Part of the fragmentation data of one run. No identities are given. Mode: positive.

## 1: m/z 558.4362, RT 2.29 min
100.1132(199)
372.2260(19)
373.2382(18)
475.0394(14)
499.2827(30)
524.3708(20)
541.4031(18)
541.4469(12)
546.3605(21)
558.4363(1000)

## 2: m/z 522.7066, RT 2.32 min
104.1067(577)
124.9957(182)
184.0714(1000)
504.3478(916)
504.3725(275)
506.3635(459)

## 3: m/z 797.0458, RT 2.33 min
104.1085(44)
184.0749(71)
487.2814(192)
506.3632(75)
524.3717(790)
546.3513(1000)
797.0356(540)

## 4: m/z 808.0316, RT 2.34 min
487.2791(230)
546.3513(1000)
808.0308(300)

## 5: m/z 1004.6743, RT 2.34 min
487.2790(73)
546.3516(1000)
1004.6783(178)

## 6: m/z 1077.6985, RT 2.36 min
104.1099(39)
503.2589(41)
524.3830(75)
546.3542(229)
547.3553(93)
562.3247(808)
1047.7343(33)
1069.6891(99)
1069.7249(380)
1077.7063(1000)

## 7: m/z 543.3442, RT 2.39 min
104.1076(67)
162.9461(13)
341.3041(31)
447.2168(13)
459.2174(35)
503.2446(11)
506.2923(23)
506.3605(111)
513.8066(50)
543.3441(1000)

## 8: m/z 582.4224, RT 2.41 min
184.0735(106)
506.3602(74)
524.3715(1000)
582.4251(128)

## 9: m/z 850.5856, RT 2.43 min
465.2343(140)
487.2801(123)
546.3520(540)
568.3367(56)
850.5887(1000)

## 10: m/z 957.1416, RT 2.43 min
104.1071(52)
487.2788(58)
524.3737(23)
546.3534(409)
616.1797(32)
617.1773(39)
675.2374(31)
816.0167(188)
901.4719(45)
957.1448(1000)

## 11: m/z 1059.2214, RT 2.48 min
104.1085(49)
487.2782(70)
524.3752(34)
546.3445(128)
547.3640(49)
977.4023(31)
1027.1108(38)
1028.1582(32)
1048.7390(32)
1059.2205(1000)

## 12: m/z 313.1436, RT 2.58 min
65.0423(43)
91.0557(661)
121.0294(40)
149.0223(1000)
205.0868(201)
239.0730(41)
295.3035(92)
313.1445(426)

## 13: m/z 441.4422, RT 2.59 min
88.1133(695)
321.2114(1000)
339.2238(59)
354.3346(45)
381.2269(55)
381.2407(109)
381.2631(62)
381.2769(47)
383.3116(109)
441.4428(830)

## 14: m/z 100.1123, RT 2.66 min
55.0573(1000)
83.0873(934)
100.1137(912)

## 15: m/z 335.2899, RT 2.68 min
88.1109(45)
111.0172(24)
149.0229(293)
205.0846(37)
223.0987(34)
256.9734(82)
274.9659(28)
335.2918(1000)

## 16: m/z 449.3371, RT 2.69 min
59.0635(366)
88.1131(50)
449.3320(1000)

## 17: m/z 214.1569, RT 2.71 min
85.0434(254)
88.1100(65)
113.0328(424)
127.0381(194)
127.0889(130)
131.0801(105)
139.0312(108)
155.0796(286)
197.1284(798)
214.1581(1000)

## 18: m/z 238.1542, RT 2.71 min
57.0709(124)
84.0826(371)
88.1114(575)
137.0374(307)
154.1000(386)
155.0903(204)
160.0367(207)
167.1526(169)
196.1112(321)
238.1540(1000)

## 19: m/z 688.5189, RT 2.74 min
89.0596(17)
133.0836(33)
177.1104(16)
184.0737(170)
483.3639(22)
503.3065(151)
505.3880(13)
628.3337(34)
671.4974(46)
688.5181(1000)

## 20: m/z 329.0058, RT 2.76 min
59.0604(40)
98.9848(981)
174.9916(448)
176.9890(223)
251.0012(161)
252.9976(445)
268.9365(64)
329.0041(1000)

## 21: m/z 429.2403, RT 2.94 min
88.1131(162)
102.1329(122)
165.0960(93)
184.0737(82)
307.0412(169)
324.3393(87)
341.0110(141)
368.9139(93)
368.9852(116)
429.2354(1000)

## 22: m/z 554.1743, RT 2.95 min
207.0296(117)
223.0632(247)
266.9991(199)
281.0505(215)
297.0803(53)
355.0694(613)
371.1017(1000)
537.1491(100)
554.1731(276)

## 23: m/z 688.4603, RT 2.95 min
133.0853(48)
177.1116(35)
184.0737(213)
221.1363(16)
503.3001(166)
503.3235(19)
536.1783(15)
671.4459(13)
671.5013(30)
688.4537(1000)

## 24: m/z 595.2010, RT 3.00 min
59.0629(209)
432.9341(30)
472.8307(31)
491.2806(32)
534.9406(60)
535.1705(25)
551.1832(25)
559.4933(34)
560.4786(42)
595.1976(1000)

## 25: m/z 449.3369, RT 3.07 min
59.0625(505)
104.9927(42)
315.2262(59)
367.2826(591)
389.2589(259)
449.3343(1000)

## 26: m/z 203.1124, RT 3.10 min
82.9982(938)
101.0080(742)
102.0961(277)
129.0742(45)
143.0533(1000)
143.0842(94)
203.1084(633)

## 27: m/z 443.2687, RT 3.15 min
309.2085(712)
323.2257(1000)
383.2454(259)

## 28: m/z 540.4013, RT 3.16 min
88.1131(411)
184.0688(31)
367.2681(44)
480.2209(142)
480.2440(70)
489.0366(51)
496.3000(31)
505.3446(42)
523.3842(32)
540.4073(1000)

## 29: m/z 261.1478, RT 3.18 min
98.9762(593)
99.9780(176)
140.9600(140)
141.0368(544)
141.0458(269)
160.0384(298)
191.1238(244)
201.0636(1000)
201.0886(250)
244.1929(184)

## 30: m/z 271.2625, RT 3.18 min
88.1109(122)
98.0601(107)
100.1135(65)
109.0636(68)
137.0652(76)
212.1682(126)
229.1552(197)
235.2100(67)
237.1480(100)
271.2645(1000)

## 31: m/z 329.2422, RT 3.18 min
80.9750(18)
98.9833(263)
174.9908(125)
176.9905(90)
181.0521(16)
242.1504(14)
250.9896(15)
250.9975(34)
252.9974(114)
329.2444(1000)

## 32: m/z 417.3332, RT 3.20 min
59.0652(146)
83.0883(50)
88.1115(103)
311.2352(97)
335.1263(490)
353.3138(69)
353.3484(138)
399.3263(779)
417.3287(1000)

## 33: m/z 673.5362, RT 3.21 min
329.2438(1000)
367.2687(149)
367.2960(113)
389.2635(65)
574.3955(79)
629.2803(41)
673.5349(938)

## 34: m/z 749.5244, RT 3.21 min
367.2779(99)
405.2279(134)
465.2486(267)
615.4512(87)
615.4747(103)
616.1844(43)
629.4626(55)
689.4979(925)
713.5466(47)
749.5179(1000)

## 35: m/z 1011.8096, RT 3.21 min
309.2139(72)
323.2106(45)
459.2719(51)
667.5167(597)
727.5372(112)
1011.8118(1000)

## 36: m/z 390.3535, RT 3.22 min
88.1103(328)
100.1127(304)
102.1310(102)
223.0677(101)
313.2779(179)
330.0116(368)
355.2953(64)
373.3137(196)
390.3488(1000)

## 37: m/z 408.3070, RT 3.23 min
149.0237(1000)
167.0334(144)
221.1737(165)
250.1775(180)
266.1712(55)
279.1584(99)
362.3026(61)
391.2858(564)
408.3119(254)

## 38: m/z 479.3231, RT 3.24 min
59.0631(186)
88.1128(1000)
89.1165(206)
419.2349(56)
461.3862(51)
479.3262(680)

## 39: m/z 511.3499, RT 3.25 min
59.0636(1000)
88.1123(410)
184.0717(290)
185.0714(119)
368.2897(224)
424.2568(120)
451.2983(124)
493.3549(259)
494.3947(194)
494.4339(130)

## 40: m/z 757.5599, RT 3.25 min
184.0733(50)
367.2839(57)
413.2663(1000)
757.5551(220)

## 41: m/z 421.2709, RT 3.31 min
88.1123(66)
112.9985(183)
169.0252(945)
198.9527(42)
253.2497(69)
256.9993(215)
300.9875(111)
338.9638(77)
421.2729(1000)

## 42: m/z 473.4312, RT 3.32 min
88.1122(250)
301.1458(70)
413.2658(1000)
473.4340(316)

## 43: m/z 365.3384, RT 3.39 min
88.1168(23)
161.0428(15)
180.0760(35)
223.1569(36)
229.1113(45)
245.1038(38)
264.1415(33)
266.1479(26)
323.2084(43)
365.3390(1000)

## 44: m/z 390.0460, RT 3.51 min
88.1129(609)
149.0246(396)
329.7236(857)
329.8344(107)
329.9908(321)
355.2860(1000)
373.3261(342)
390.0499(116)

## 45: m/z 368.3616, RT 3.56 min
59.0630(593)
88.1111(143)
100.1150(57)
102.1274(96)
180.1057(102)
267.1870(124)
281.1662(159)
326.1771(69)
351.2579(142)
368.3637(1000)

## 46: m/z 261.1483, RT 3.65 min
98.9769(1000)
99.9788(134)
102.9702(136)
140.0000(159)
140.9643(478)
141.0415(398)
159.0314(169)
201.0098(190)
201.0564(380)
244.1163(471)

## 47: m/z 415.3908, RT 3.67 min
59.0627(816)
88.1132(215)
89.1179(82)
102.1295(83)
295.1884(38)
302.1440(161)
303.1438(151)
355.1115(47)
397.3474(72)
415.3891(1000)

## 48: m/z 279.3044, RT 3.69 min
88.1128(78)
98.9758(1000)
149.0232(343)
158.9954(185)
159.0323(865)
201.0464(180)
219.0545(165)
219.0900(249)

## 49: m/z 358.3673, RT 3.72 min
88.1138(43)
152.0627(45)
229.0437(45)
340.3597(46)
341.0934(1000)
358.3671(898)

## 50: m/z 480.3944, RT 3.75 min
88.1135(798)
89.1162(314)
90.1201(34)
445.3619(76)
480.3945(1000)

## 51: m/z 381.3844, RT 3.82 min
133.0883(72)
172.9532(174)
195.1263(195)
260.9563(100)
294.2018(213)
319.3123(292)
321.1940(84)
336.3290(143)
339.1629(86)
381.3848(1000)

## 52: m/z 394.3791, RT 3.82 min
59.0628(940)
149.0240(492)
150.0270(663)
151.0281(742)
152.0312(241)
169.0373(116)
195.1193(113)
282.1664(109)
377.3246(113)
394.3793(1000)

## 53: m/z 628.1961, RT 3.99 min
223.0628(255)
266.9989(202)
281.0506(192)
297.0831(82)
341.0174(181)
355.0693(910)
371.1010(1000)
429.0878(146)
445.1193(273)
628.1931(811)

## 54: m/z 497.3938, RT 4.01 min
59.0629(283)
88.1088(50)
184.0727(203)
185.0774(60)
338.1863(52)
377.2014(73)
415.2760(516)
437.0715(59)
453.2694(181)
497.3964(1000)

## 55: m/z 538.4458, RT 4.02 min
88.1139(176)
100.1136(518)
207.0284(322)
223.0624(655)
281.0534(1000)
297.0837(184)
397.3637(127)
478.2923(140)
520.3754(175)
521.1207(204)

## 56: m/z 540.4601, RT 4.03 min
102.1281(448)
210.1461(28)
281.0506(33)
327.2073(67)
413.2634(32)
496.3033(30)
505.4671(44)
523.3774(31)
523.4140(62)
540.4545(1000)

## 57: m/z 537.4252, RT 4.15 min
59.0632(124)
88.1109(10)
281.0430(21)
282.0545(14)
375.2872(15)
414.2679(10)
477.3482(17)
479.3631(14)
504.1031(15)
537.4266(1000)

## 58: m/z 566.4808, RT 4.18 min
88.1133(442)
369.3470(70)
479.3700(32)
479.3816(34)
549.4296(29)
566.4764(1000)

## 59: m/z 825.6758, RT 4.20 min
117.0920(46)
175.1318(88)
233.1750(77)
291.2164(75)
349.2566(48)
413.2634(64)
541.3934(1000)
808.6511(354)
825.6740(853)

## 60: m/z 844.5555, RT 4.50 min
133.0857(106)
177.1137(91)
184.0720(752)
185.0749(188)
309.2793(570)
661.4672(109)
785.4835(93)
826.5569(79)
826.5867(1000)
840.0604(85)

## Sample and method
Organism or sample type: Rattus norvegicus
Material: plasma
Method: RP LC-QTOF
Study: Metabolomics Workbench ST000759 - GNPS - Age and exercise effect on metabolomics in rats
